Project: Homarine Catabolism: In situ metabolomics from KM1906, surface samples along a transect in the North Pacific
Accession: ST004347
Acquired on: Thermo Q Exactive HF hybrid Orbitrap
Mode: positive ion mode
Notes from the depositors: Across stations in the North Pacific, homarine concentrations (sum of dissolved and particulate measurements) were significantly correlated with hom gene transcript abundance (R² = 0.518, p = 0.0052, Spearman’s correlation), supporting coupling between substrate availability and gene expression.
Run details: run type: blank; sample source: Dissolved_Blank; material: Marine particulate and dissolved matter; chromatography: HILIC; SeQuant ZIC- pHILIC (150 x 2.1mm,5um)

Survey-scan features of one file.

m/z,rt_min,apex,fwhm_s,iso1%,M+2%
133.097,16.03,5.5e4,32,-,-
495.935,16.03,2.2e4,71,-,-
547.915,16.03,1.5e4,10,-,-
518.901,16.04,3.2e4,77,35,-
184.889,16.06,2.4e4,44,-,-
213.160,16.06,2.2e4,11,-,-
69.045,16.07,4.8e4,19,-,-
70.041,16.07,3.9e4,12,-,-
86.097,16.07,2.7e4,20,-,-
287.179,16.07,1.7e4,6,-,-
104.107,16.07,1.5e4,36,-,-
97.040,16.09,6.9e4,23,-,-
96.056,16.09,6.8e4,14,-,-
85.051,16.09,6.4e4,9,-,-
120.056,16.09,4.6e4,13,-,-
107.061,16.09,2.6e4,11,-,-
97.051,16.09,2.5e4,9,-,-
84.081,16.09,1.9e4,19,-,-
106.065,16.09,1.7e4,21,-,-
108.045,16.10,1.8e4,40,-,-
135.067,16.10,1.6e4,23,-,-
119.086,16.10,1.5e4,5,-,-
77.039,16.12,4.0e4,53,-,-
84.045,16.12,2.2e4,26,-,-
604.821,16.12,1.6e4,64,-,-
211.062,16.12,1.5e4,18,-,-
195.088,16.14,2.0e4,36,-,-
596.878,16.17,3.1e4,85,-,-
470.938,16.17,2.5e4,63,-,-
125.082,16.17,2.1e4,63,-,-
354.051,16.17,1.7e4,9,-,-
477.868,16.17,1.6e4,5,-,-
421.873,16.17,1.5e4,42,-,-
244.933,16.18,4.3e4,155,-,-
344.892,16.18,2.6e4,111,-,-
573.912,16.18,2.6e4,11,-,-
151.097,16.18,1.8e4,29,-,-
210.196,16.18,1.6e4,17,-,-
212.212,16.18,1.6e4,14,-,-
125.107,16.20,1.9e4,76,-,-
179.064,16.20,1.8e4,45,-,-
340.268,16.21,1.9e4,28,-,-
272.142,16.21,1.8e4,10,-,-
317.942,16.21,1.7e4,7,-,-
600.849,16.23,2.9e4,88,-,-
660.816,16.23,1.8e4,29,-,-
101.035,16.23,1.6e4,53,-,-
77.039,16.24,3.8e4,6,-,-
517.904,16.24,1.9e4,17,-,-
579.866,16.24,1.6e4,48,-,-
289.248,16.24,1.5e4,25,-,-
182.027,16.24,1.5e4,17,-,-
678.827,16.24,1.5e4,16,-,-
166.050,16.26,2.1e4,287,-,-
213.077,16.26,2.1e4,17,-,-
84.058,16.28,1.5e4,35,-,-
393.958,16.29,2.8e4,46,-,-
162.907,16.29,2.7e4,108,-,-
170.154,16.29,1.8e4,265,-,-
595.881,16.29,1.5e4,27,-,-
123.117,16.31,3.5e4,25,-,-
362.928,16.31,3.1e4,57,-,-
556.842,16.31,1.7e4,9,-,-
73.040,16.31,1.7e4,77,-,-
101.108,16.32,1.6e4,31,-,-
477.869,16.37,1.8e4,79,-,-
106.972,16.37,1.6e4,96,-,-
109.076,16.40,1.8e4,188,-,-
124.041,16.40,1.7e4,12,-,-
390.964,16.42,4.0e4,169,-,-
295.973,16.43,2.1e4,53,-,-
435.951,16.45,2.5e4,127,-,-
340.348,16.45,1.5e4,54,-,-
503.864,16.45,1.5e4,19,-,-
151.097,16.48,1.8e4,76,-,-
384.403,16.48,1.7e4,24,-,-
180.102,16.48,1.5e4,13,-,-
335.978,16.48,1.5e4,36,-,-
77.039,16.53,4.5e4,31,-,-
178.986,16.54,1.5e4,21,-,-
195.088,16.57,2.0e4,35,-,-
169.086,16.57,1.8e4,97,-,-
443.899,16.57,1.5e4,22,-,-
195.122,16.63,1.5e4,30,-,-
395.920,16.68,5.6e4,184,-,-
173.081,16.70,1.6e4,19,-,-
101.035,16.71,1.6e4,13,-,-
209.154,16.76,1.6e4,95,-,-
166.064,16.81,1.6e4,81,-,-
266.915,16.84,1.8e4,103,-,-
182.027,16.85,1.6e4,54,-,-
315.920,16.85,1.5e4,27,-,-
96.056,16.89,5.3e4,21,-,-
144.081,16.89,3.0e4,21,-,-
97.051,16.89,2.8e4,11,-,-
214.905,16.89,2.5e4,16,-,-
127.087,16.89,2.2e4,127,-,-
179.064,16.89,2.1e4,54,-,-
174.113,16.89,1.8e4,26,-,-
126.077,16.89,1.8e4,6,-,-
